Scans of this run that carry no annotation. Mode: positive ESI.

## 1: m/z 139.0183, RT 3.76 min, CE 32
-----
69.0699 = 48
74.0966 = 100
81.0703 = 33
83.0492 = 50
88.9526 = 69
93.0696 = 52
95.0132 = 49
95.0499 = 35
95.0853 = 89
97.0646 = 34
121.0285 = 47
121.1015 = 80
-----

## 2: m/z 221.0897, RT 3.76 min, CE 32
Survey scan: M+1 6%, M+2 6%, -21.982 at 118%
-----
84.9596 = 79
90.9764 = 100
104.1070 = 30
161.0127 = 52
179.0242 = 24
190.9715 = 41
193.0048 = 23
208.9793 = 25
-----

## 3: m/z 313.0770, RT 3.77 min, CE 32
-----
57.9503 = 2
73.0469 = 2
91.0543 = 12
100.9399 = 2
149.0242 = 11
265.0191 = 5
266.9965 = 3
281.0522 = 18
283.0287 = 12
297.0457 = 6
298.9828 = 3
299.0613 = 100
299.1401 = 3
-----

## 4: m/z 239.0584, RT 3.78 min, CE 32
-----
73.0466 = 8
84.9595 = 8
91.0546 = 6
113.9396 = 5
194.9607 = 12
207.0296 = 10
208.9746 = 8
209.0666 = 12
211.0256 = 11
224.9256 = 8
224.9689 = 15
225.0464 = 100
227.0199 = 25
-----

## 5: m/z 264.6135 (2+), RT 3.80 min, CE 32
-----
84.0450 = 11
102.0552 = 14
110.0714 = 33
130.0490 = 7
130.0681 = 4
132.0808 = 31
133.8494 = 4
144.0820 = 9
147.5718 = 11
148.0618 = 12
150.0652 = 4
158.9988 = 5
159.0923 = 25
167.0941 = 15
168.5765 = 27
169.0780 = 6
170.0602 = 100
171.0646 = 8
178.0618 = 10
182.5748 = 5
193.0708 = 6
195.0882 = 37
221.0006 = 4
232.9284 = 4
232.9967 = 4
247.0965 = 4
256.1001 = 50
256.6028 = 11
283.0334 = 11
307.1045 = 6
342.1411 = 17
380.1177 = 8
-----

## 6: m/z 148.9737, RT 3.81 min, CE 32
-----
78.9966 = 10
84.9597 = 100
93.0128 = 27
105.9351 = 12
106.9922 = 49
111.0236 = 42
121.0075 = 22
121.0288 = 44
125.0024 = 15
139.0168 = 9
-----

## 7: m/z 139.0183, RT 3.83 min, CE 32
-----
74.0964 = 50
83.0495 = 75
88.9525 = 46
95.0858 = 100
97.0648 = 44
121.1018 = 88
-----

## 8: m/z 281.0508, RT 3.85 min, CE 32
-----
73.0471 = 28
84.9598 = 8
91.0577 = 8
174.9692 = 5
190.8709 = 8
208.8849 = 8
210.9201 = 7
226.8918 = 8
234.9524 = 9
238.9510 = 16
248.9096 = 8
248.9716 = 25
254.8878 = 8
265.0187 = 37
266.9247 = 16
266.9987 = 61
281.0519 = 100
-----

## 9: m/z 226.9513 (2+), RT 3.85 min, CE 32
-----
57.2470 = 3
84.9599 = 5
88.6087 = 3
90.4536 = 3
90.9766 = 42
98.2363 = 3
120.4435 = 3
132.9033 = 4
158.9649 = 9
160.8954 = 3
163.1170 = 3
183.9106 = 9
192.9809 = 14
194.9424 = 3
201.9207 = 5
209.0343 = 4
210.9906 = 18
212.9607 = 10
228.9984 = 100
230.9982 = 6
247.0115 = 10
-----

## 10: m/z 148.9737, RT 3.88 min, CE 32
-----
78.9967 = 16
84.9598 = 100
85.8902 = 7
93.0127 = 18
106.9922 = 44
111.0237 = 51
121.0086 = 15
121.0286 = 37
125.0034 = 17
138.1425 = 8
-----

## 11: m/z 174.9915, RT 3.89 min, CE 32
-----
56.9652 = 5
82.9420 = 7
84.9598 = 18
98.9597 = 16
98.9739 = 3
100.9532 = 3
100.9911 = 12
114.9677 = 3
118.9638 = 9
128.9849 = 8
132.9789 = 11
133.9495 = 2
142.9480 = 5
143.0010 = 4
146.9951 = 13
156.9779 = 4
158.9895 = 6
160.9590 = 6
161.0102 = 100
161.9797 = 3
165.0070 = 10
174.9913 = 6
-----

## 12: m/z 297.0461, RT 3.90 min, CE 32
-----
73.0471 = 23
91.0571 = 10
225.0411 = 14
248.9887 = 6
265.0197 = 31
266.9970 = 36
281.0511 = 85
281.1229 = 3
283.0305 = 100
285.0470 = 6
297.0442 = 44
-----

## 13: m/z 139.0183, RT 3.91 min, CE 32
-----
69.0693 = 34
74.0964 = 71
83.0493 = 85
88.9527 = 68
93.0702 = 62
95.0500 = 32
95.0859 = 100
97.0649 = 41
121.0284 = 33
121.1016 = 64
125.0394 = 38
-----

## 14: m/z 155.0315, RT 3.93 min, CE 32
-----
60.9382 = 3
67.0546 = 2
76.9335 = 2
77.9409 = 2
80.9453 = 3
80.9934 = 4
81.0698 = 3
90.9034 = 41
90.9485 = 3
93.9356 = 11
94.9440 = 4
95.0085 = 11
99.0035 = 8
104.9633 = 3
106.9435 = 24
108.9148 = 4
108.9593 = 23
109.0655 = 4
109.1014 = 2
113.0191 = 100
116.9666 = 4
122.9291 = 29
123.0034 = 14
124.9551 = 2
127.0358 = 4
130.9824 = 2
131.9541 = 2
140.9399 = 31
141.0136 = 56
-----

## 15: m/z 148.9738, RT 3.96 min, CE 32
-----
78.9975 = 19
84.9596 = 100
93.0131 = 20
105.9354 = 11
106.9921 = 40
111.0232 = 44
121.0100 = 13
121.0292 = 37
125.0039 = 15
-----

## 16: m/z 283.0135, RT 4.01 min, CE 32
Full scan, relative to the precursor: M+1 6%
-----
55.9348 = 10
120.8371 = 7
179.9551 = 7
210.9547 = 12
250.9804 = 23
267.0089 = 23
268.9238 = 45
268.9902 = 100
-----

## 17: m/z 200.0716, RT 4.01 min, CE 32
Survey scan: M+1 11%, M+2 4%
-----
55.9344 = 6
84.9595 = 7
136.0734 = 73
158.0170 = 11
159.0151 = 8
183.9116 = 63
185.9692 = 12
200.0707 = 100
-----

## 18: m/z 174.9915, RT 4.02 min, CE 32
-----
56.9652 = 6
82.9420 = 5
84.9597 = 19
98.9595 = 16
100.9518 = 3
100.9912 = 12
114.9680 = 4
118.9632 = 5
128.9853 = 9
132.9780 = 9
133.9499 = 2
142.9484 = 3
143.0007 = 4
146.9962 = 10
156.9787 = 4
158.9947 = 5
160.9609 = 4
161.0103 = 100
161.9821 = 3
165.0071 = 9
174.9892 = 4
-----

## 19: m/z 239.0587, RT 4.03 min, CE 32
-----
73.0466 = 11
84.9591 = 5
181.9139 = 5
190.9673 = 6
194.9620 = 9
206.9626 = 7
207.0325 = 6
208.9759 = 6
209.0668 = 12
211.0264 = 8
224.9260 = 14
224.9687 = 12
225.0471 = 100
227.0214 = 31
227.0680 = 7
-----

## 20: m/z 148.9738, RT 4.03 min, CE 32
-----
78.9970 = 16
84.9599 = 100
93.0125 = 19
106.9926 = 48
111.0238 = 56
121.0076 = 32
121.0284 = 52
125.0026 = 18
136.0912 = 10
-----

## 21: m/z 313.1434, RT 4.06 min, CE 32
-----
91.0545 = 16
149.0240 = 9
265.0177 = 7
267.0014 = 3
281.0517 = 24
283.0301 = 15
297.0477 = 7
298.9818 = 3
299.0613 = 100
300.0636 = 4
-----

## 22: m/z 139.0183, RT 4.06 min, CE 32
-----
74.0961 = 73
83.0489 = 74
88.9527 = 66
93.0700 = 35
95.0850 = 100
96.0779 = 34
97.0647 = 42
111.0232 = 36
121.1011 = 65
-----

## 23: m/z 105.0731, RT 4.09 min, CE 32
-----
55.9349 = 4
56.9424 = 10
60.0812 = 3
61.0844 = 4
68.9821 = 2
72.9372 = 100
73.0468 = 13
74.9526 = 3
86.9529 = 10
86.9927 = 3
88.9321 = 3
90.9478 = 32
91.0577 = 10
102.9473 = 9
105.0704 = 9
-----

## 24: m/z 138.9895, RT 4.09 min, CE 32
-----
69.0699 = 42
70.0292 = 32
71.0137 = 27
74.0964 = 53
83.0495 = 76
88.9530 = 69
93.0703 = 54
95.0857 = 100
97.0650 = 47
111.0228 = 39
121.0275 = 40
121.1017 = 65
-----

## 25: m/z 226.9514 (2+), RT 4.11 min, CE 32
-----
58.9590 = 3
84.9603 = 5
90.9768 = 44
120.5822 = 3
132.9040 = 4
158.9629 = 7
183.9109 = 4
184.9673 = 3
192.9819 = 9
209.0278 = 5
210.9898 = 18
212.9646 = 10
228.9992 = 100
230.9999 = 5
247.0127 = 6
254.0254 = 3
384.8478 = 4
-----

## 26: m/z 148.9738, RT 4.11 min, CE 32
-----
78.9968 = 12
84.9598 = 100
93.0126 = 28
102.9701 = 9
105.9345 = 12
106.9920 = 45
111.0239 = 50
121.0086 = 22
121.0285 = 37
125.0029 = 20
-----

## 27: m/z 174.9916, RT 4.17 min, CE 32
-----
56.9650 = 4
82.9420 = 5
84.9597 = 15
98.9597 = 15
100.9520 = 3
100.9913 = 9
114.9677 = 4
118.9637 = 7
128.9847 = 6
132.9789 = 10
133.9500 = 2
142.9488 = 4
143.0000 = 3
146.9958 = 12
156.9787 = 2
158.9909 = 5
160.9608 = 3
161.0102 = 100
161.9801 = 4
165.0074 = 9
174.9893 = 5
-----

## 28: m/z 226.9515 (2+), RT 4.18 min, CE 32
-----
67.6044 = 3
84.9598 = 9
85.4189 = 3
90.9766 = 45
132.9036 = 3
153.2942 = 3
158.9658 = 7
166.9593 = 4
183.9152 = 6
192.9820 = 9
210.9893 = 16
212.9614 = 10
228.9987 = 100
231.0016 = 4
247.0149 = 9
373.6235 = 3
-----

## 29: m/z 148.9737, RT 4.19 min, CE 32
-----
78.9971 = 9
84.9597 = 100
93.0122 = 24
105.9356 = 8
106.9922 = 42
111.0231 = 36
121.0087 = 14
121.0279 = 33
125.0019 = 11
-----

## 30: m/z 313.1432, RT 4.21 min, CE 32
-----
91.0543 = 21
149.0238 = 10
265.0215 = 6
266.9977 = 3
281.0509 = 20
283.0296 = 12
297.0443 = 5
299.0614 = 100
299.1181 = 2
300.0617 = 4
-----

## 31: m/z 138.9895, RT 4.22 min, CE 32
-----
69.0702 = 42
74.0962 = 53
83.0493 = 93
88.9524 = 56
93.0700 = 73
95.0858 = 100
121.1022 = 38
-----

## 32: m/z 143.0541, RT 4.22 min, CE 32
-----
69.0337 = 61
83.9408 = 32
84.9436 = 37
84.9593 = 50
97.0637 = 59
98.0600 = 73
98.9593 = 100
115.0873 = 41
118.9542 = 53
125.0231 = 99
-----

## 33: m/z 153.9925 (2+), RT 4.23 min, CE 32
-----
55.9348 = 34
59.6936 = 8
69.0696 = 12
71.9292 = 41
71.9524 = 11
72.9371 = 60
75.9352 = 22
84.9590 = 10
85.9634 = 9
89.9067 = 10
89.9398 = 31
90.9031 = 49
90.9478 = 100
96.0887 = 13
97.0651 = 32
98.0681 = 32
102.9473 = 90
105.9352 = 23
106.9436 = 21
107.9504 = 18
108.9587 = 36
109.1020 = 16
110.1051 = 22
111.0241 = 9
112.0403 = 10
113.0195 = 34
118.9424 = 10
119.9509 = 13
120.9587 = 21
121.9381 = 9
122.9295 = 36
125.9613 = 8
136.0383 = 9
136.1199 = 35
140.9414 = 41
141.0142 = 14
-----

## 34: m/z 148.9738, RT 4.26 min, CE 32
-----
84.9597 = 100
93.0125 = 20
105.9352 = 10
106.9926 = 46
111.0230 = 39
121.0099 = 17
121.0285 = 46
125.0038 = 12
-----

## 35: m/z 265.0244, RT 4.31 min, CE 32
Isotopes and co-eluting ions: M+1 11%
-----
56.9656 = 3
72.9276 = 3
84.9596 = 34
98.9743 = 5
158.9978 = 6
202.9871 = 5
208.8852 = 7
219.0211 = 10
220.9958 = 5
237.0310 = 32
255.0399 = 100
265.0249 = 16
-----

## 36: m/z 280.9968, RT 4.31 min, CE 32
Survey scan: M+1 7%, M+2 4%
-----
73.0468 = 17
84.9605 = 4
91.0575 = 5
116.1532 = 3
138.9577 = 4
156.9712 = 3
174.9694 = 4
180.0643 = 100
180.0986 = 6
199.9721 = 5
208.8824 = 7
222.9915 = 4
234.9487 = 6
238.9507 = 6
239.0635 = 5
241.9888 = 6
248.9053 = 6
248.9680 = 11
253.0031 = 60
253.8757 = 4
256.9995 = 5
257.0674 = 3
265.0215 = 28
266.9222 = 7
266.9909 = 51
267.0586 = 7
271.0122 = 62
280.9933 = 19
-----

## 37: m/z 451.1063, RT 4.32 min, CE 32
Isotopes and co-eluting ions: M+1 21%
-----
72.9259 = 82
100.9380 = 100
-----

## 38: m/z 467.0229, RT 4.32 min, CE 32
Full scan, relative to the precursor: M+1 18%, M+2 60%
-----
79.1116 = 15
125.6131 = 16
139.4355 = 17
281.1548 = 16
467.0240 = 100
-----

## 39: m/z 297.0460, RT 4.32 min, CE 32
-----
73.0468 = 20
84.9597 = 5
91.0572 = 7
207.0351 = 2
208.8840 = 2
219.0207 = 2
225.0431 = 14
237.0313 = 8
248.9896 = 5
255.0415 = 19
265.0215 = 39
266.9971 = 30
273.0499 = 5
281.0511 = 68
281.1216 = 3
283.0313 = 100
285.0454 = 6
297.0443 = 47
-----

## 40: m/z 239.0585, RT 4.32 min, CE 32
-----
56.9648 = 10
73.0468 = 8
81.8716 = 4
84.9590 = 9
88.0499 = 4
107.0507 = 5
114.9521 = 30
116.9671 = 6
132.9625 = 19
133.9892 = 6
150.9733 = 5
166.9504 = 5
181.9195 = 6
192.9695 = 25
194.9611 = 10
206.9617 = 8
209.0667 = 10
210.9758 = 24
211.0235 = 11
217.7693 = 5
224.9251 = 11
224.9692 = 11
225.0430 = 100
227.0216 = 32
-----

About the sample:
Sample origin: Homo sapiens
Mass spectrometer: Thermo Q Exactive HF-X Orbitrap
Preparation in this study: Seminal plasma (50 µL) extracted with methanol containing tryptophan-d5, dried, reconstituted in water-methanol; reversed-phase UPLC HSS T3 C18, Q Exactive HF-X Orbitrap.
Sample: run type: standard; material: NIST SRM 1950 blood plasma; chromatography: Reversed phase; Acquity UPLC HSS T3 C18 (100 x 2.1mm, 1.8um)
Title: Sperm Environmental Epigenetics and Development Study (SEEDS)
